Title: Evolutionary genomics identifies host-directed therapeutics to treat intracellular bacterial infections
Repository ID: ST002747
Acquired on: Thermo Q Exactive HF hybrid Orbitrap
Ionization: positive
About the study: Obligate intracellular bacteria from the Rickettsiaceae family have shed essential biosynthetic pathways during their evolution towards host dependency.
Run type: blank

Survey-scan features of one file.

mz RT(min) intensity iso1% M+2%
354.160 11.48 1.7e5 - -
1135.847 11.49 1.4e5 - -
308.207 11.49 9.9e4 - -
1136.849 11.51 1.4e5 40 -
867.820 11.52 8.2e4 - -
893.836 11.52 1.2e5 - -
261.131 11.54 2.4e5 - -
589.531 11.54 1.5e5 - -
457.350 11.54 7.9e4 - -
723.512 11.55 9.3e4 - -
966.902 11.57 1.4e5 - -
356.327 11.57 1.0e5 - -
988.830 11.57 8.0e4 - -
971.857 11.57 7.7e4 - -
385.293 11.58 7.8e4 - -
784.528 11.58 7.0e4 - -
1008.927 11.59 1.9e5 78 36
335.125 11.59 1.1e5 - -
995.928 11.59 7.6e4 - -
972.854 11.60 2.6e5 71 -
539.542 11.60 7.7e4 - -
361.235 11.62 1.0e5 - -
618.546 11.62 8.4e4 - -
301.790 11.65 1.8e5 - -
523.528 11.65 8.0e4 - -
243.942 11.67 1.3e5 - -
285.131 11.67 2.5e5 - -
626.647 11.67 7.0e4 - -
881.835 11.68 2.0e5 34 -
885.788 11.68 1.4e5 67 -
337.236 11.68 9.6e4 - -
991.945 11.68 8.5e4 - -
921.864 11.68 7.2e4 - -
296.220 11.69 1.8e5 - -
950.909 11.69 7.5e4 - -
911.803 11.70 2.0e5 83 -
964.925 11.70 1.0e5 61 -
615.410 11.70 7.1e4 - -
880.832 11.70 3.4e5 - -
990.941 11.70 1.3e5 - -
936.893 11.70 8.1e4 - -
907.852 11.71 2.9e5 - -
976.926 11.72 1.0e5 - -
413.324 11.72 8.7e4 - -
375.028 11.72 8.1e4 - -
553.459 11.72 7.4e4 - -
458.420 11.72 7.0e4 - -
596.592 11.73 1.1e5 - -
695.500 11.73 7.2e4 - -
399.308 11.74 1.0e5 - -
353.316 11.74 7.2e4 - -
642.594 11.75 7.2e4 - -
429.319 11.76 1.1e5 - -
350.207 11.78 7.1e4 - -
595.588 11.78 2.7e5 - -
553.505 11.78 8.7e4 - -
332.331 11.79 8.2e4 - -
301.797 11.80 1.4e5 - -
398.187 11.81 1.2e5 - -
342.309 11.81 7.4e4 - -
225.179 11.82 8.2e4 - -
694.496 11.83 1.4e5 42 -
301.147 11.83 8.1e4 - -
362.899 11.83 7.6e4 - -
894.847 11.84 9.2e4 59 -
308.862 11.85 1.1e5 - -
279.093 11.85 8.4e4 - -
629.503 11.86 8.5e4 - -
586.453 11.86 7.3e4 - -
686.439 11.87 2.6e5 - -
644.561 11.87 7.2e4 - -
732.549 11.88 9.7e4 - -
1029.992 11.90 2.1e5 78 -
782.571 11.90 8.5e4 - -
1071.015 11.90 8.0e4 - -
884.774 11.90 7.7e4 - -
353.316 11.90 7.1e4 - -
1034.946 11.90 2.1e5 79 38
485.468 11.90 7.5e4 - -
1114.085 11.91 9.1e4 84 -
726.502 11.92 2.1e5 - -
277.922 11.92 8.6e4 - -
251.248 11.93 7.2e4 - -
986.911 11.93 1.7e5 64 -
913.819 11.93 1.1e5 - -
908.863 11.94 3.8e5 58 -
978.941 11.94 8.8e4 - -
442.301 11.94 8.0e4 - -
328.176 11.94 7.9e4 - -
992.956 11.96 9.9e4 75 -
784.528 11.96 9.7e4 - -
616.460 11.96 7.5e4 - -
410.348 11.97 1.1e5 - -
350.232 11.97 7.9e4 - -
707.491 11.98 1.0e5 - -
567.574 11.98 9.8e4 - -
738.550 11.98 8.2e4 - -
746.563 11.98 8.1e4 - -
651.651 11.98 8.1e4 - -
623.620 11.98 2.5e5 - -
